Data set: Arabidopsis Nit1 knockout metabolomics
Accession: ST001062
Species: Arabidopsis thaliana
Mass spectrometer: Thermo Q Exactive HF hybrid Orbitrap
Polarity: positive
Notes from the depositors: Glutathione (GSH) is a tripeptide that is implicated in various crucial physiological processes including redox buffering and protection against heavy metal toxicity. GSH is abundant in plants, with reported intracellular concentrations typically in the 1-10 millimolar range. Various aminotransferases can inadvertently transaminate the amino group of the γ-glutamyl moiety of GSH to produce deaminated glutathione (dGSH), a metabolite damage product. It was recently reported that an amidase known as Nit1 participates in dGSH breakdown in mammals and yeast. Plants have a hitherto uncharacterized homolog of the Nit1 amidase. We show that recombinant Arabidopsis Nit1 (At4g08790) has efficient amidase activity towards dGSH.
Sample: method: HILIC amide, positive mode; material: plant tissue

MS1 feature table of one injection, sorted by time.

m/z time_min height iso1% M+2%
144.0656 4.51 6.4e6 6 -
126.0551 4.52 2.7e6 7 -
74.0965 4.53 1.0e6 - -
146.0635 4.53 7.3e6 - -
130.1591 4.53 3.4e6 10 -
343.1756 4.53 2.0e6 20 -
230.1391 4.53 1.8e6 11 -
295.1213 4.53 1.4e6 - -
92.0370 4.53 1.2e6 - -
88.0758 4.56 3.9e6 - -
166.0725 4.56 2.1e6 - -
96.0445 4.58 1.1e6 - -
118.0652 4.59 2.1e6 - -
308.1319 4.59 1.3e6 21 -
146.0635 4.60 6.7e6 - -
279.1077 4.60 2.5e6 11 -
280.1393 4.60 2.1e6 14 -
361.1972 4.60 2.1e6 18 -
117.0547 4.60 1.9e6 - -
124.0394 4.60 1.8e6 - -
92.0370 4.60 1.0e6 - -
157.1224 4.60 1.0e6 - -
379.0961 4.60 1.7e6 21 -
150.0775 4.61 1.3e6 - -
210.0611 4.63 2.7e6 8 -
267.1440 4.64 7.5e6 13 2
284.1706 4.65 6.5e6 12 -
102.1278 4.65 5.7e6 - -
237.1175 4.65 5.7e6 6 -
404.1918 4.65 5.1e6 19 4
138.1278 4.65 4.5e6 10 -
218.1033 4.65 3.8e6 9 6
162.0550 4.65 2.6e6 - -
87.0805 4.65 2.2e6 - -
85.0285 4.65 1.6e6 - -
219.1017 4.65 1.6e6 13 -
294.1185 4.65 1.5e6 - -
233.0593 4.65 1.4e6 5 -
180.0867 4.65 1.3e6 9 -
197.0810 4.65 1.2e6 17 -
145.0496 4.66 2.2e6 8 6
97.0285 4.66 1.0e6 - -
99.0441 4.67 4.6e6 5 -
478.1238 4.67 3.0e6 17 11
278.1237 4.67 2.8e6 17 -
237.0971 4.67 2.4e6 8 -
503.3218 4.67 1.7e6 28 -
163.0602 4.67 1.3e6 - -
238.1097 4.68 5.1e6 11 -
99.0442 4.71 3.4e6 - -
540.2444 4.71 3.4e6 - -
348.2021 4.71 2.7e6 18 -
464.2798 4.71 1.6e6 - -
386.1085 4.71 1.5e6 - -
465.2639 4.71 1.4e6 - -
378.1764 4.71 1.4e6 - -
353.1750 4.71 1.3e6 - -
132.0656 4.71 1.1e6 - -
186.1490 4.71 1.1e6 - -
118.0820 4.72 5.8e6 - -
116.0791 4.73 1.3e6 - -
88.0758 4.74 3.9e6 - -
117.0909 4.74 2.7e6 - -
487.2118 4.75 1.5e6 - -
130.0500 4.75 6.9e6 - -
146.0635 4.75 6.9e6 - -
99.0442 4.75 4.1e6 - -
306.1009 4.75 3.8e6 14 3
377.1750 4.75 2.6e6 - -
399.2168 4.75 2.4e6 20 -
343.2958 4.75 1.8e6 20 -
121.0859 4.75 1.5e6 - -
92.0370 4.75 1.2e6 - -
538.2287 4.76 1.6e6 31 -
60.0811 4.76 1.1e6 - -
142.0864 4.77 4.3e6 9 -
259.0791 4.77 3.0e6 8 -
293.0989 4.77 1.1e6 7 -
286.1287 4.78 1.6e6 - -
267.0978 4.78 4.2e6 - -
224.0919 4.78 3.0e6 13 -
137.0459 4.78 1.9e6 9 -
570.2187 4.79 3.9e6 30 8
305.1209 4.79 3.7e6 - -
366.2126 4.79 2.8e6 - -
118.0652 4.79 2.2e6 - -
376.1007 4.79 1.5e6 22 -
200.0919 4.79 1.4e6 12 -
371.1666 4.79 1.0e6 19 -
88.0758 4.80 4.0e6 - -
163.1330 4.80 2.5e6 - -
124.0394 4.82 3.8e6 - -
373.1285 4.84 6.2e6 21 3
121.0860 4.84 3.4e6 5 -
409.1473 4.84 2.5e6 20 -
355.1179 4.84 2.2e6 22 11
352.1605 4.84 2.0e6 16 -
425.1211 4.84 1.8e6 20 -
171.0653 4.84 1.5e6 - -
113.1635 4.84 1.1e6 - -
